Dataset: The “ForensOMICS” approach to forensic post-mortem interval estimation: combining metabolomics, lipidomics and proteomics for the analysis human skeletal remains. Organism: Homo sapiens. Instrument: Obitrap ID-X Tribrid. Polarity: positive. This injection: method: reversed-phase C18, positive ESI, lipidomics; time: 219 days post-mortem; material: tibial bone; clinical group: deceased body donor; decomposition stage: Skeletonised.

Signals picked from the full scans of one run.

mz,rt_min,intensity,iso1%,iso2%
760.5425,13.71,6.9e5,-,-
815.0801,13.71,6.8e5,-,-
492.3647,13.71,6.8e5,-,-
498.4019,13.71,6.7e5,-,-
717.5212,13.71,6.7e5,-,-
968.1691,13.71,6.7e5,-,-
441.2990,13.71,6.6e5,-,-
817.6451,13.71,6.6e5,-,-
524.4534,13.71,6.4e5,-,-
524.7099,13.71,6.4e5,62,-
585.4424,13.71,6.3e5,-,-
852.7984,13.71,6.3e5,-,-
704.5447,13.71,6.2e5,-,-
612.4295,13.71,6.0e5,105,-
539.7202,13.71,5.6e5,-,-
909.6214,13.71,5.6e5,-,-
597.7521,13.71,5.4e5,158,-
596.5113,13.71,5.3e5,-,-
448.3385,13.71,5.3e5,-,-
443.3372,13.71,5.3e5,-,-
656.4545,13.71,5.2e5,129,-
651.4570,13.71,5.1e5,76,-
695.4842,13.71,4.9e5,-,-
674.5032,13.71,4.7e5,-,-
686.5062,13.71,4.7e5,-,-
470.3972,13.71,4.5e5,-,-
586.4533,13.71,4.5e5,-,-
495.0249,13.71,4.4e5,-,-
789.6148,13.71,4.4e5,-,-
444.3349,13.71,4.2e5,-,-
504.3690,13.71,3.7e5,-,-
392.3755,13.71,3.6e5,-,-
665.7984,13.71,3.5e5,-,-
680.8086,13.71,3.5e5,-,-
514.3778,13.71,3.3e5,-,-
429.3199,13.71,3.3e5,-,-
524.4192,13.71,3.3e5,-,-
485.3566,13.71,3.1e5,-,-
878.7594,13.72,2.0e5,-,-
844.8495,13.76,1.0e6,67,23
